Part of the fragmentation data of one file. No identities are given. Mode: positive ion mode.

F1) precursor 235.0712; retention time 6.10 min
(119.086,9%),(147.081,100%),(217.041,31%)

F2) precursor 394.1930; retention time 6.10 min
(394.193,100%)

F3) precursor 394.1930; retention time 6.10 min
(147.081,100%)

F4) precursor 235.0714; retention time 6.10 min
(119.086,9%),(147.081,100%),(148.084,5%),(217.042,37%)

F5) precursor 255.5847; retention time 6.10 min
(119.086,5%),(147.081,100%),(148.084,5%)

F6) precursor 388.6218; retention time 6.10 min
(388.622,100%)

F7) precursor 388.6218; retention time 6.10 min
(119.086,7%),(147.081,100%),(277.030,7%),(368.108,6%),(377.114,8%)

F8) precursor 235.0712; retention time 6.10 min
(147.081,100%),(217.041,45%)

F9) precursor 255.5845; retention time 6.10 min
(119.086,5%),(147.080,100%),(148.084,4%)

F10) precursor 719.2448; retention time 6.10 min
(371.117,100%),(719.245,3%)

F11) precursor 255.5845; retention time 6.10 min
(119.086,5%),(147.081,100%),(148.084,5%)

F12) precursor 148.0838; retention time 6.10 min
(120.089,100%),(148.084,100%)

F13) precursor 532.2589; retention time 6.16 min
(351.076,19%),(396.134,49%),(532.259,100%)

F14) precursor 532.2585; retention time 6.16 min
(351.076,19%),(396.133,51%),(532.259,100%)

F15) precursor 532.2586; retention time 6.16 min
(351.076,21%),(396.133,53%),(532.259,100%)

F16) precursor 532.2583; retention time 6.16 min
(351.075,20%),(396.133,52%),(532.258,100%)

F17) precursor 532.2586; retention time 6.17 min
(312.326,58%),(313.329,14%),(532.259,100%)

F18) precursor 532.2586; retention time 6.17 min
(351.076,23%),(396.134,54%),(532.259,100%)

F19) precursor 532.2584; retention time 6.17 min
(351.075,17%),(396.133,48%),(532.258,100%)

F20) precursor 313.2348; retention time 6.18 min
(313.235,100%),(313.366,6%)

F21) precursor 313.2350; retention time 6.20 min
(313.235,100%),(313.367,2%)

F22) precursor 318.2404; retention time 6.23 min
(318.240,100%)

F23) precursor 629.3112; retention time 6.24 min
(629.311,100%)

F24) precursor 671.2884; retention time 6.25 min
(671.289,100%)

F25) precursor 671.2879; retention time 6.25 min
(671.289,100%)

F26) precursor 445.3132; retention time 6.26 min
(445.313,100%)

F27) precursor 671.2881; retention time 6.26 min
(671.289,100%)

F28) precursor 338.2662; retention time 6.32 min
(338.175,23%),(338.267,100%)

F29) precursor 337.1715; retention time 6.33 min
(219.057,10%),(337.172,100%)

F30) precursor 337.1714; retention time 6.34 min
(219.057,10%),(337.172,100%)
